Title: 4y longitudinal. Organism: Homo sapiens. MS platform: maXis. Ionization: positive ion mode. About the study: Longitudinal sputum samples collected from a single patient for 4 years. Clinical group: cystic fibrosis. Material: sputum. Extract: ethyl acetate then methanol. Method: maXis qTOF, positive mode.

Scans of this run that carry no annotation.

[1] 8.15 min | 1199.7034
[
104.105: 102
126.051: 91
128.889: 60
138.058: 72
168.069: 280
187.081: 91
204.090: 200
205.079: 63
214.114: 88
366.138: 999
367.144: 250
368.142: 96
375.091: 71
401.212: 70
474.481: 102
492.478: 78
493.459: 109
672.551: 63
]

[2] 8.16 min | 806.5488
[
126.060: 196
149.135: 155
157.143: 169
184.074: 161
236.238: 234
264.269: 330
282.278: 159
311.136: 171
422.798: 163
446.398: 159
446.441: 165
464.445: 999
465.449: 690
473.182: 173
484.411: 176
552.393: 171
689.516: 163
788.552: 228
]

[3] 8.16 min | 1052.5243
[
168.066: 79
204.086: 85
366.136: 999
367.141: 209
392.250: 87
512.191: 118
513.183: 203
520.499: 88
528.185: 178
538.375: 107
690.237: 179
692.229: 79
701.540: 84
702.388: 97
731.283: 145
877.318: 283
878.335: 138
879.335: 116
]

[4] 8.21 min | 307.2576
[
93.067: 541
95.085: 999
97.065: 392
107.086: 514
109.099: 939
119.085: 514
131.084: 439
135.079: 607
137.132: 443
147.119: 378
149.135: 388
150.132: 430
159.116: 831
164.919: 378
191.144: 369
205.156: 360
225.198: 355
293.272: 369
]

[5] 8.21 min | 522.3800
[
104.104: 142
111.085: 150
111.115: 159
120.087: 168
121.101: 133
142.027: 166
155.011: 270
184.071: 587
209.133: 135
218.075: 157
237.222: 150
265.089: 129
350.377: 999
351.383: 382
368.389: 324
369.392: 176
496.826: 127
504.386: 148
]

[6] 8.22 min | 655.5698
[
101.060: 211
126.054: 194
138.055: 656
139.063: 194
144.065: 292
156.078: 243
164.121: 194
164.929: 223
168.066: 285
204.086: 233
264.268: 503
286.306: 255
330.240: 231
337.263: 223
339.284: 999
351.221: 334
366.140: 243
366.272: 187
]

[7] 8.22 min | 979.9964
[
186.125: 146
213.039: 144
217.072: 169
217.151: 154
218.204: 139
265.270: 135
366.136: 999
381.270: 135
431.282: 154
520.509: 164
528.214: 135
539.529: 189
569.220: 150
660.292: 137
689.558: 137
731.275: 333
733.266: 137
844.620: 362
]

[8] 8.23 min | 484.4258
[
82.073: 111
137.134: 111
144.102: 368
159.053: 118
226.897: 110
305.265: 126
360.122: 118
372.796: 120
401.808: 117
404.793: 130
406.843: 115
421.789: 120
422.804: 209
423.802: 157
425.359: 251
425.838: 117
426.370: 141
484.432: 999
]

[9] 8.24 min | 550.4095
[
97.097: 89
112.113: 80
155.010: 109
165.092: 172
173.017: 121
192.066: 97
238.252: 80
274.115: 78
303.188: 81
357.226: 80
376.388: 999
377.393: 142
378.395: 119
395.406: 105
474.374: 86
530.403: 103
531.399: 91
548.400: 130
]

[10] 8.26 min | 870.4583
[
138.058: 150
168.064: 163
204.088: 369
205.085: 166
213.042: 102
267.122: 110
278.159: 132
350.143: 180
366.138: 999
366.310: 152
367.140: 228
381.294: 107
457.264: 112
512.198: 302
513.197: 153
520.505: 137
550.386: 124
866.465: 109
]

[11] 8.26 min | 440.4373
[
98.988: 149
123.045: 115
123.115: 136
127.076: 96
127.114: 105
134.094: 116
137.130: 98
149.094: 104
155.009: 96
158.092: 96
226.255: 999
227.255: 150
241.216: 527
244.262: 441
245.262: 181
303.212: 104
334.241: 118
440.440: 110
]

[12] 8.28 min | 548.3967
[
98.983: 72
109.103: 43
155.011: 212
165.091: 277
173.023: 79
184.071: 54
222.222: 44
250.256: 44
376.393: 999
377.397: 493
378.403: 60
380.847: 47
394.404: 347
395.407: 167
474.368: 141
475.365: 52
530.400: 103
531.396: 45
]
